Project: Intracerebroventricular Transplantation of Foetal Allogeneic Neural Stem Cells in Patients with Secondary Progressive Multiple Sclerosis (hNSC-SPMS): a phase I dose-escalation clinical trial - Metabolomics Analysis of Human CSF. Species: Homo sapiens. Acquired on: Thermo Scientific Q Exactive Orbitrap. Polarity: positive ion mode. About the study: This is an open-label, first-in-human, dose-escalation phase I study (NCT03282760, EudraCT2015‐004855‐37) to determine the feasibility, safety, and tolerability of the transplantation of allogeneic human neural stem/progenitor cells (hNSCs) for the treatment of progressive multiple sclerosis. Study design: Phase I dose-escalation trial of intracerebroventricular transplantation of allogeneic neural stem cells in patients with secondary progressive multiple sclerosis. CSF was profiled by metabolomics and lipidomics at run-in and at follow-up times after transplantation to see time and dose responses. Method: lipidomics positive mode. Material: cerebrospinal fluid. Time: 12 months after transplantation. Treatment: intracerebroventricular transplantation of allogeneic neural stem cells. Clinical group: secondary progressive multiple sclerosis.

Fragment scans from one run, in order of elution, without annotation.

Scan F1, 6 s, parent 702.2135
strong (>30%): 116.9745 136.9758 160.9447 343.3693 652.0482 665.5448

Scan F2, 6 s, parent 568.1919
strong (>30%): 72.9968 99.9219 143.0496 272.9013

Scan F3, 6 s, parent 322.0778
strong (>30%): 58.9077 63.4554 67.0168 67.3405 122.6815 132.3589 136.4844 173.4844 239.7058 274.5416 291.3668 299.0613
medium (5-30%): 51.7487

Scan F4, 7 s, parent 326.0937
strong (>30%): 261.0301
medium (5-30%): 110.9108 129.8245 237.9030 324.3331

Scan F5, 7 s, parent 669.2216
strong (>30%): 59.0612 83.0435 121.9362 174.0745 191.0242

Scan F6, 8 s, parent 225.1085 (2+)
strong (>30%): 119.0191 137.0297 142.0350 160.0454 161.0658 179.0763
medium (5-30%): 101.0085 227.0407
weak (<5%): 124.0247 165.0512 184.0818 207.1497

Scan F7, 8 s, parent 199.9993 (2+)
strong (>30%): 98.9758 116.9862 134.9964 153.0067 176.9832
medium (5-30%): 56.9657 114.9829 132.9935 135.0503 135.9570 153.9675 158.0123 158.9727
weak (<5%): 55.5582 73.9573 78.5203

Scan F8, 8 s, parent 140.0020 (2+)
strong (>30%): 98.9757 116.9862 134.9966
medium (5-30%): 56.9657 64.3120 64.3152 70.0661 70.5975 77.7418 78.3161 107.0155 116.9723 131.7115 153.0072

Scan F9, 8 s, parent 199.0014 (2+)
strong (>30%): 116.9720 175.9852
medium (5-30%): 50.5580 51.7519 56.9657 98.9757 116.9865 131.9953 134.9967 157.9749

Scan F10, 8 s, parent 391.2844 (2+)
strong (>30%): 149.0232
medium (5-30%): 50.1299 53.2950 53.4258 54.0460 60.3731 61.8782 78.6733 79.4518 81.5660 95.9761 103.1614 103.2193 111.3291 138.4714 145.2489 161.4536 171.7172 192.8615 328.9726

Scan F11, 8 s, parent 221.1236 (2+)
strong (>30%): 55.0008 71.3009 72.2459 90.7815 117.5888 119.0193 137.0300 177.5020 179.0757

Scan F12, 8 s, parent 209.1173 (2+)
strong (>30%): 135.0807 167.0555
medium (5-30%): 94.6815 149.0229 149.0450
weak (<5%): 51.0630 51.3344 69.1885 69.4969 75.4456 77.6313 82.1663 102.9146 183.5832 198.0532 199.7546

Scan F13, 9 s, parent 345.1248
strong (>30%): 261.0302
medium (5-30%): 50.1035 53.9357 56.5143 61.7911 236.3470 276.2193 282.4460

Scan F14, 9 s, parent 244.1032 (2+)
strong (>30%): 119.0192 137.0296 142.0350 161.0659 179.0763
medium (5-30%): 101.0087 160.0454 184.0820
weak (<5%): 124.0250 161.0413 179.0529 202.0907

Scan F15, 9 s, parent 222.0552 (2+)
strong (>30%): 98.9758 116.9861 134.9967 158.0123
medium (5-30%): 50.4205 52.2728 61.7931 80.4621 91.4809 93.7816 102.4604 112.1409 127.6196 153.0072 153.9983 176.0229 177.6840 201.4081 204.1394

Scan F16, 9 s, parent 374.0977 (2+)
strong (>30%): 66.0623 91.0577 91.3203 103.6565 105.0219 116.0375 126.6136 133.4102 190.7587 316.1173 393.4450

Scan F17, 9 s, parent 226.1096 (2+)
strong (>30%): 120.0201 138.0307 142.0350 143.0361 161.0465 162.0672 180.0777
medium (5-30%): 54.4861 56.3732 87.8567 119.0191 120.9774 137.0295 160.0461 161.0664

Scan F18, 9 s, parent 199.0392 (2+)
strong (>30%): 116.9723 116.9860 131.9954 134.9968 175.9852
medium (5-30%): 53.7126 56.3767 60.0443 70.0080 93.3369 96.1707 98.9757 132.5275 139.9875 183.0187 205.9407

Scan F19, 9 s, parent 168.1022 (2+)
strong (>30%): 86.0972 109.0653 126.0916 168.1019
medium (5-30%): 55.8282 68.9728 70.9824 78.8189 97.6609 103.8578 124.1509 125.1071

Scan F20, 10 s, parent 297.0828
strong (>30%): 80.9485 181.0083 283.0308
medium (5-30%): 82.9457 91.0580 132.9876 162.9978 265.0223 281.0501

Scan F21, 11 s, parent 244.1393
strong (>30%): 203.0526
weak (<5%): 80.9485 82.9455 119.0192

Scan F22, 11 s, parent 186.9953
strong (>30%): 104.9927

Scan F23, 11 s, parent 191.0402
strong (>30%): 191.0403
medium (5-30%): 173.0298
weak (<5%): 62.9826

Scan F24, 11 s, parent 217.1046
strong (>30%): 217.1046
weak (<5%): 80.9486 96.9224 98.9195 135.0030 176.0653

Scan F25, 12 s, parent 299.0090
strong (>30%): 135.0029
medium (5-30%): 62.9827
weak (<5%): 80.9485 82.9456 98.9195 104.9929

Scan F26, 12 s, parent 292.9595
strong (>30%): 128.9537

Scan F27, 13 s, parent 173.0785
strong (>30%): 173.0785
weak (<5%): 67.0549 70.9431 76.0760 104.9926 109.1016 126.8761

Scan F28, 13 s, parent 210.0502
strong (>30%): 210.0502
medium (5-30%): 63.0945 168.0566 181.0713

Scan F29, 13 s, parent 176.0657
strong (>30%): 134.0189 135.0030 176.0657
medium (5-30%): 62.9825 86.9935 158.0300
weak (<5%): 53.8985 55.9277

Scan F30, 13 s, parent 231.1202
strong (>30%): 80.9486 231.1201
medium (5-30%): 84.0473 90.9772 104.9928 149.0189

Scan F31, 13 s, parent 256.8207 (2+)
strong (>30%): 80.9486 82.9456
medium (5-30%): 138.9065 140.9035

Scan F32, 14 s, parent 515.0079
strong (>30%): 104.9927 186.9954 268.9984
medium (5-30%): 80.9485 128.9536
weak (<5%): 82.9454 198.8620 292.9588

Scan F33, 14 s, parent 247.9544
strong (>30%): 82.9456 104.9928
medium (5-30%): 105.9961
weak (<5%): 55.9119 62.9827 151.0537 216.0907

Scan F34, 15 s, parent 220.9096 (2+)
strong (>30%): 80.9485
medium (5-30%): 104.9927

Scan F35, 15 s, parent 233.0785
strong (>30%): 233.0793
medium (5-30%): 62.9826 65.0262 79.9499 82.9456 156.9850 174.9958 181.8595 191.0411 192.0441

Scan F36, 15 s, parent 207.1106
strong (>30%): 207.1108
medium (5-30%): 62.9826
weak (<5%): 50.0264 75.8756

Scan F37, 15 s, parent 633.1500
strong (>30%): 80.9485 82.9455 104.9927 128.9537 186.9951 244.9537 246.9511 268.9986 633.1481
medium (5-30%): 68.0740 96.9225 132.9568 198.8614 256.8199 260.9734 268.9160 283.0719 284.8412 292.9589 549.0905

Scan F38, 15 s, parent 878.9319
strong (>30%): 80.9486 82.0828 93.9547 104.9929 114.0954 120.8614 128.9538 148.8717 177.1297 244.9545 246.9514 268.9978

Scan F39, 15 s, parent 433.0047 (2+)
strong (>30%): 80.9486 104.9928 186.9954
medium (5-30%): 82.9456 128.9536 198.8622 268.9989
weak (<5%): 138.9067 140.9034 196.8649

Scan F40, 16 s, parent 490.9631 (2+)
strong (>30%): 80.9486 104.9927 186.9953 244.9539
medium (5-30%): 82.9456 128.9535 138.9067 140.9036 162.9510 196.8649 198.8624 256.8206 258.8176 268.9986
weak (<5%): 200.8592 254.8236

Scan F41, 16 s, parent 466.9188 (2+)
strong (>30%): 80.9486 104.9927 186.9955 244.9540
medium (5-30%): 128.9536 162.9509 220.9093 268.9982

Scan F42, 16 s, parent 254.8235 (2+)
strong (>30%): 80.9485
medium (5-30%): 138.9064

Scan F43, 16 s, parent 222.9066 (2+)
strong (>30%): 80.9485 82.9456
medium (5-30%): 104.9927 225.0429
weak (<5%): 140.9035 164.9203

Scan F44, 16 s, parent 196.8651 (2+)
strong (>30%): 80.9485

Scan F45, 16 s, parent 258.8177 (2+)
strong (>30%): 80.9486 82.9456
medium (5-30%): 140.9035
weak (<5%): 138.9066 142.9005 154.9690

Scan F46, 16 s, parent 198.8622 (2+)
strong (>30%): 80.9485 82.9456

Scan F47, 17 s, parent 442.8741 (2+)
strong (>30%): 80.9486 104.9928 244.9539
medium (5-30%): 128.9536 162.9513 186.9952 220.9095
weak (<5%): 138.9062 196.8653

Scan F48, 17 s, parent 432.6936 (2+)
strong (>30%): 80.9486 82.9456 104.9927 186.9954
medium (5-30%): 128.9537 138.9065 140.9035 196.8651 198.8622 256.8205 268.9976
weak (<5%): 200.8591 254.8238 258.8181

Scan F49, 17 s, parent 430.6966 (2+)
strong (>30%): 80.9485
medium (5-30%): 82.9456 138.9065 140.9038 196.8651 198.8620 254.8231 256.8203

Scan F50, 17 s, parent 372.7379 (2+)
strong (>30%): 80.9486
medium (5-30%): 82.9456 91.0580 138.9066 140.9035 196.8651 198.8620
weak (<5%): 256.8203

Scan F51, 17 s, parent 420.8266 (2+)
strong (>30%): 80.9486 82.9456 104.9928
medium (5-30%): 128.9536 138.9065 162.9507 186.9949 198.8621 220.9094 222.9063 244.9539
weak (<5%): 140.9032 196.8657 246.9507
